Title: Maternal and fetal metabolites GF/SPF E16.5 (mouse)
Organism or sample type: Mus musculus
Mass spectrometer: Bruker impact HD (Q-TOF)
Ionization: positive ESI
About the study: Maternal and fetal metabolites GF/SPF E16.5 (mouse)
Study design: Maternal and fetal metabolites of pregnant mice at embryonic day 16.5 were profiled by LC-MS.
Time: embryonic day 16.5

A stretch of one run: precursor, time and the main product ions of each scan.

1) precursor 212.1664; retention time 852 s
# ProductMz, Relative
212.1651, 82
170.1949, 17
153.1646, 18
131.0865, 12
130.0865, 100

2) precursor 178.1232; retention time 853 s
# ProductMz, Relative
178.1250, 100
154.9680, 8
154.9447, 11
135.0445, 8
123.0781, 9
119.0510, 27
91.0339, 3

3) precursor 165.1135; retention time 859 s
# ProductMz, Relative
165.1146, 100
147.0989, 5
147.0599, 6
124.0869, 10
123.1001, 8
122.0880, 5
120.0848, 7
119.9774, 8
96.9247, 5
84.0447, 8
83.0620, 5
80.9472, 9

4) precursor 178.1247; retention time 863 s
# ProductMz, Relative
178.1233, 100
161.0939, 9
155.0837, 8
137.1097, 8
108.0775, 8
91.0517, 8

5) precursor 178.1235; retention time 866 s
# ProductMz, Relative
178.1251, 100
159.9708, 9
104.9920, 8

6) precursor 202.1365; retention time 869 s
# ProductMz, Relative
202.1363, 34
197.9877, 11
186.1018, 11
179.9821, 7
178.9782, 11
175.9852, 5
164.9569, 5
159.9709, 6
135.0054, 19
134.0182, 7
131.9702, 10
126.0843, 11
121.0624, 8
120.0580, 100

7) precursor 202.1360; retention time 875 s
# ProductMz, Relative
202.1358, 100
174.8564, 9
159.9420, 11
147.0677, 13
146.0762, 10
141.1008, 14
120.0587, 88
98.0697, 13
97.0655, 11

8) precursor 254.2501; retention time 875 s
# ProductMz, Relative
254.2501, 100
237.1156, 9
212.2379, 22
194.2049, 6
194.0501, 6
172.0838, 19
169.0492, 10
166.0504, 7
135.0087, 18
122.0977, 11
82.9440, 9
80.9472, 14

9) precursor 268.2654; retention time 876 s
# ProductMz, Relative
268.2650, 100
252.1482, 6
226.2471, 16
207.2021, 8
206.8965, 5
198.8600, 8
168.0404, 4
140.9631, 7
135.0027, 15
133.0895, 6
125.0969, 9
97.0992, 5
80.9443, 12

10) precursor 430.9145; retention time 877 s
# ProductMz, Relative
429.3181, 13
429.0660, 6
428.3141, 21
428.1714, 7
382.9202, 6
373.1339, 10
371.1484, 5
362.9182, 7
360.9143, 7
311.0002, 6
296.9985, 6
296.8650, 6
294.9458, 16
266.8519, 7
250.8821, 8
228.9597, 10
227.0941, 8
226.9506, 100
196.9846, 5
170.0004, 9
167.9167, 8
159.9711, 6
158.9640, 26
157.0755, 6
119.9852, 9
118.9710, 8
90.9778, 33
80.9482, 15

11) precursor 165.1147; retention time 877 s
# ProductMz, Relative
165.1149, 100
151.1116, 4
148.0887, 20
141.9872, 4
137.0937, 2
129.9727, 5
125.9902, 3
125.0803, 4
124.0873, 44
121.0931, 4
119.9752, 4
110.0793, 3
83.0648, 5

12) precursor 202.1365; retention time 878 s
# ProductMz, Relative
202.1348, 73
186.1004, 6
179.9816, 8
160.9724, 7
160.0957, 3
156.9971, 6
155.9809, 11
150.9771, 10
143.9778, 6
142.1619, 7
136.0134, 7
134.9810, 10
133.9753, 8
122.0573, 6
121.0596, 10
120.0588, 100
115.9616, 5

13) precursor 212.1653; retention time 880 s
# ProductMz, Relative
212.1659, 100
187.0521, 5
172.0862, 4
170.1915, 18
170.1495, 4
169.1805, 2
153.1612, 6
152.1315, 3
145.0812, 3
131.0894, 7
130.0880, 92
128.1440, 3
111.1239, 3
111.0682, 2
100.0745, 3
88.0366, 3
83.0869, 5

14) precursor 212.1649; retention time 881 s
# ProductMz, Relative
212.1661, 71
195.1273, 7
195.0932, 6
173.0926, 8
171.1990, 7
170.1917, 57
153.1641, 10
145.0758, 4
130.0880, 100
130.0651, 4
128.1461, 10
97.0994, 6
84.0299, 6
83.0838, 12

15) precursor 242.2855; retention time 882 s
# ProductMz, Relative
242.2842, 100
236.9836, 2
224.2030, 1
212.0032, 2
200.0317, 2
170.1559, 2
165.1626, 2
162.9048, 1
162.0905, 1
155.9808, 2
153.0546, 2
145.0529, 2
126.1385, 2
106.9500, 2
90.9778, 7
85.1020, 2

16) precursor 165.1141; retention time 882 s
# ProductMz, Relative
165.1146, 100
154.0004, 7
149.0710, 5
148.0854, 35
147.9564, 5
147.0813, 6
142.9654, 7
129.9672, 8
125.0809, 5
124.0879, 39
121.0834, 7
118.9679, 9
115.9658, 4
107.0612, 11
84.0816, 7
83.0616, 7
79.8778, 9

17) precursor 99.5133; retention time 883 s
# ProductMz, Relative
97.0108, 100
96.0117, 12
90.9453, 4
89.0007, 5
88.0062, 40
87.0059, 16
84.9473, 3

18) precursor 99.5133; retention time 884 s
# ProductMz, Relative
98.0045, 11
97.0105, 100
96.0103, 30
95.9735, 3
93.0016, 3
92.9475, 3
90.9395, 2
89.0019, 4
88.0053, 33
87.0050, 34
84.9495, 2
79.9987, 4
79.0018, 6
77.9979, 5

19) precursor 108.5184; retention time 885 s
# ProductMz, Relative
104.0148, 8
99.9497, 13
98.9538, 7
98.8938, 4
98.0160, 38
97.0090, 14
96.9085, 4
96.0108, 49
95.0130, 8
94.0126, 17
90.9461, 8
89.9533, 7
87.0054, 100
86.9612, 9
86.0060, 62
84.0134, 16
79.9376, 9

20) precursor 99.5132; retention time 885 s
# ProductMz, Relative
98.0081, 36
97.0106, 95
96.9204, 3
96.0111, 65
92.9500, 4
88.9988, 6
88.0056, 64
87.0051, 100
82.9948, 3
79.9968, 3
78.9984, 7
77.9984, 5
74.9391, 4

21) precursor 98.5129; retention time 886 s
# ProductMz, Relative
97.0080, 52
96.0091, 100
94.9403, 9
90.9482, 7
89.9662, 8
88.0048, 32
87.0916, 3
87.0054, 89
78.0005, 10
77.0045, 9

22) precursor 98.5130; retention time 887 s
# ProductMz, Relative
97.0117, 13
96.9918, 3
96.0101, 66
95.0312, 3
95.0102, 5
90.9478, 4
89.0749, 3
88.0071, 8
87.9811, 4
87.0050, 100
86.0075, 5
85.8809, 3
78.0010, 17
77.0012, 2

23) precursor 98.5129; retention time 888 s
# ProductMz, Relative
97.0113, 17
96.9896, 3
96.0106, 97
95.0153, 8
90.9500, 4
89.9657, 3
89.9435, 3
88.0069, 5
87.0576, 3
87.0046, 100
86.0073, 6
82.9968, 3
78.0002, 10

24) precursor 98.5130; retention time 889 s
# ProductMz, Relative
97.0113, 3
96.1059, 2
96.0099, 91
95.0105, 6
90.9501, 8
90.0107, 2
88.9522, 2
87.0051, 100
86.9726, 2
86.0311, 3
86.0072, 13
77.9992, 7

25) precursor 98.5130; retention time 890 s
# ProductMz, Relative
97.0107, 6
96.0102, 68
95.0131, 7
90.9476, 4
90.0104, 3
89.0046, 1
88.0061, 2
87.0447, 1
87.0052, 100
86.0075, 12
77.9989, 13
77.0031, 1

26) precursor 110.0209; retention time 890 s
# ProductMz, Relative
110.0210, 4
108.0192, 3
105.0159, 6
104.0195, 1
100.9436, 1
99.9479, 5
99.0142, 28
98.0155, 13
97.0105, 3
96.0102, 68
95.0129, 4
90.9497, 5
90.0092, 1
88.0037, 3
87.0383, 1
87.0053, 100
86.0077, 13
82.9979, 2
78.9992, 1
77.9997, 13
77.0024, 2

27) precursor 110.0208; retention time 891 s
# ProductMz, Relative
110.0212, 6
108.0185, 3
107.0198, 2
106.0169, 1
105.0157, 5
99.9479, 3
99.0140, 34
98.0149, 10
97.0101, 2
96.0103, 68
95.0113, 7
90.9473, 3
90.0069, 1
88.0057, 5
87.0050, 100
86.0072, 7
82.9983, 1
78.0000, 11
77.0023, 2

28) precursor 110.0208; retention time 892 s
# ProductMz, Relative
110.0218, 4
108.0166, 3
107.0132, 1
105.0159, 7
99.9491, 8
99.0145, 30
98.0153, 13
97.0064, 2
96.0702, 1
96.0104, 55
95.0126, 6
90.9485, 2
90.0082, 1
87.0051, 100
86.0073, 12
82.9982, 2
78.0002, 14
77.0026, 1

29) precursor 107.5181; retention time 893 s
# ProductMz, Relative
104.0162, 18
102.0243, 17
98.0136, 18
97.9550, 37
95.0144, 49
93.0229, 36
86.0069, 100
84.0136, 17
78.0023, 26

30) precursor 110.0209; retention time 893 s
# ProductMz, Relative
110.0202, 3
108.0194, 3
105.0154, 4
99.9481, 5
99.0139, 30
98.0163, 8
97.0097, 3
96.0102, 63
95.0123, 4
90.9493, 3
90.0058, 1
88.0050, 2
87.0051, 100
86.0072, 9
82.9972, 1
77.9997, 10
77.0037, 1

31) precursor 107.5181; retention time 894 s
# ProductMz, Relative
96.0108, 24
95.0122, 49
93.0209, 100
90.9488, 21
88.9542, 23
87.0060, 35
86.0060, 60
84.0163, 51
82.9963, 18
82.9737, 26
76.0019, 20

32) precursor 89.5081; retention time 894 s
# ProductMz, Relative
87.0051, 100
86.0078, 10
77.9997, 9

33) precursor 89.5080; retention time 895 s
# ProductMz, Relative
87.0052, 100
86.0071, 15
82.9969, 1
77.9993, 6

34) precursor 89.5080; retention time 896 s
# ProductMz, Relative
87.0051, 100
86.0076, 10
77.9998, 10
77.0027, 1

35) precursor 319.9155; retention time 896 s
# ProductMz, Relative
314.8310, 13
314.3758, 18
301.9089, 14
298.8002, 17
297.8939, 18
296.8976, 44
295.8905, 100
290.9123, 55
284.1350, 15
283.8864, 26
276.9288, 15
272.8560, 48
271.8880, 18
267.8947, 53
260.8727, 21
249.8925, 17
248.8918, 14
222.9025, 17
219.8772, 24
210.8464, 14
205.8972, 36
204.8898, 13
187.8837, 28
181.0171, 18
180.8894, 53
173.8906, 14
159.9687, 17
99.0164, 15

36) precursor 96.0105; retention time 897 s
# ProductMz, Relative
96.0102, 28
94.0612, 1
93.0225, 1
92.0366, 2
90.9485, 5
88.9532, 4
88.0069, 3
87.0797, 2
87.0051, 100
86.0078, 28
82.9982, 1
78.0000, 13
77.0019, 5

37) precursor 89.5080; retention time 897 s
# ProductMz, Relative
88.0049, 3
87.0053, 100
86.0072, 4
82.9970, 1
77.9992, 11

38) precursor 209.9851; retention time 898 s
# ProductMz, Relative
192.9244, 10
191.1023, 10
190.9430, 11
188.0193, 12
187.9922, 13
186.9993, 21
176.9714, 13
173.9934, 11
167.0130, 24
162.0097, 12
150.9429, 12
150.0674, 9
147.9703, 16
143.9975, 71
143.0388, 11
142.0391, 11
141.9591, 14
140.9984, 9
137.9892, 9
131.9771, 15
128.9872, 13
125.9876, 88
120.9810, 17
97.9736, 10
90.9484, 11
85.9673, 10
85.9442, 13
84.9599, 100

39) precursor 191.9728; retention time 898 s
# ProductMz, Relative
185.9319, 9
173.9831, 14
168.9846, 11
167.9661, 11
166.9930, 16
164.9855, 100
162.9635, 12
158.9837, 15
155.9779, 10
150.9709, 36
150.9350, 16
149.9605, 15
149.0113, 17
148.9748, 19
147.9943, 8
146.9776, 32
141.9587, 18
137.9705, 8
134.9688, 23
132.9566, 8
131.9721, 9
130.9652, 8
116.9708, 8
107.0478, 11
100.9916, 9
97.9701, 14
88.9519, 12
82.0547, 9

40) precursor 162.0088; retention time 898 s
# ProductMz, Relative
159.9720, 19
155.9883, 7
154.9650, 14
150.9796, 16
149.9853, 23
141.9572, 24
136.9566, 6
135.9960, 6
135.9433, 9
134.9877, 16
133.9930, 14
132.9703, 8
131.9755, 31
129.9609, 8
127.9667, 8
126.9719, 6
118.9420, 27
117.9801, 10
116.9741, 33
115.9807, 40
115.9439, 8
113.9638, 77
100.9446, 6
98.9698, 11
97.9695, 100
90.9483, 18
84.9599, 16
74.9526, 11

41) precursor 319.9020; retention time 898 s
# ProductMz, Relative
314.3682, 13
297.8931, 10
296.8992, 27
295.8906, 73
294.8895, 14
278.8916, 13
276.0804, 12
272.8837, 11
272.8565, 12
270.9054, 11
268.8975, 20
267.8973, 100
264.8260, 10
256.8422, 13
255.7628, 12
254.8511, 11
249.8878, 35
242.9343, 10
222.8994, 12
198.8996, 13
198.8529, 10
197.9041, 11
181.8939, 15
180.8897, 40
151.8914, 10
150.9759, 16
147.0622, 10
131.0049, 11

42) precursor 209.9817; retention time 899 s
# ProductMz, Relative
198.9700, 10
191.9756, 11
186.9758, 8
185.0231, 8
184.1209, 8
183.0240, 9
181.9940, 9
173.9854, 15
170.9136, 13
168.9537, 13
167.9156, 10
161.8727, 9
159.0080, 10
147.9639, 9
146.9588, 15
145.9423, 9
145.0041, 16
143.9967, 100
132.9569, 8
129.9349, 8
128.9450, 9
127.9551, 11
125.9879, 32
125.9705, 9
113.9633, 9
103.0007, 8
102.9713, 17
84.9605, 93

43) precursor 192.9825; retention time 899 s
# ProductMz, Relative
191.0277, 12
188.9549, 12
188.9279, 12
174.9770, 15
173.9833, 12
172.9784, 13
171.9905, 100
168.9802, 25
167.9748, 14
167.9541, 20
164.9853, 99
159.9576, 18
155.9710, 14
153.9760, 15
150.9701, 48
149.9606, 19
149.0131, 12
148.9769, 57
142.9532, 20
140.8848, 16
135.0434, 18
132.9593, 40
131.9720, 30
130.9668, 23
124.0530, 11
109.9915, 22
98.9749, 23
90.9486, 30

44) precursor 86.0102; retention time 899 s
# ProductMz, Relative
86.0075, 100
78.0003, 90
77.0031, 26
74.9392, 25

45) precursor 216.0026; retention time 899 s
# ProductMz, Relative
210.9876, 6
209.9837, 42
195.0202, 8
192.9835, 11
191.9737, 88
174.9816, 11
173.9864, 43
173.9617, 19
173.9230, 4
172.9796, 16
171.9882, 4
168.9831, 8
167.9707, 13
158.9372, 14
155.9732, 13
151.9720, 5
150.9698, 91
149.9628, 34
149.9416, 5
147.9873, 7
142.9550, 12
133.9603, 4
132.9595, 100
111.9853, 11
100.9420, 4
92.9002, 4
90.9490, 41
90.9043, 5

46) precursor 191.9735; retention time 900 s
# ProductMz, Relative
191.9728, 17
173.9788, 12
173.9583, 16
170.9435, 15
167.9729, 22
167.9603, 22
165.9889, 14
164.9842, 100
162.9924, 15
162.8986, 11
156.9751, 12
155.9760, 18
153.9809, 26
153.9566, 13
150.9699, 55
149.9910, 14
149.9630, 46
148.9897, 67
141.9602, 21
135.0452, 23
132.9586, 83
131.9731, 17
116.9653, 38
115.9817, 12
115.9561, 14
113.9650, 32
90.9472, 24
90.9062, 17

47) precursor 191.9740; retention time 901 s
# ProductMz, Relative
191.9723, 16
177.9669, 9
176.9917, 8
170.9162, 8
168.9664, 8
168.9465, 13
167.9702, 15
167.0238, 8
165.9915, 9
164.9843, 100
164.0370, 9
155.9759, 9
153.9768, 9
152.9821, 12
150.9699, 47
149.9633, 10
149.0123, 13
148.9862, 20
146.9999, 8
146.9760, 12
144.9879, 7
136.9525, 11
132.9580, 33
123.9624, 10
116.9649, 7
107.9305, 10
102.9501, 11
90.9486, 18

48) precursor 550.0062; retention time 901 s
# ProductMz, Relative
545.9556, 3
540.5098, 4
539.4973, 10
538.9988, 24
538.5037, 96
537.0062, 5
532.0267, 3
529.4935, 5
528.0023, 7
527.4984, 20
526.9918, 100
526.4813, 4
526.0107, 9
521.0166, 3
518.2236, 4
508.4608, 3
484.2404, 3
480.7455, 3
454.7444, 4
453.9365, 4
246.9191, 3
184.9525, 4
166.9430, 5
134.9690, 3
133.9701, 12
115.9610, 27
95.0102, 5
74.9339, 9

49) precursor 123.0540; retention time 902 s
# ProductMz, Relative
123.0551, 51
117.9591, 30
115.9643, 3
115.9432, 3
114.9673, 3
113.9646, 37
113.9417, 3
113.0363, 3
111.9703, 6
109.9438, 15
108.9585, 8
105.0701, 3
100.9479, 10
99.9490, 100
99.9076, 4
98.9462, 5
98.0106, 4
97.9525, 13
96.0915, 3
96.0445, 7
91.0115, 5
90.9484, 45
88.9538, 3
84.9395, 4
81.9367, 6
80.9959, 3
80.0484, 6
78.0333, 3
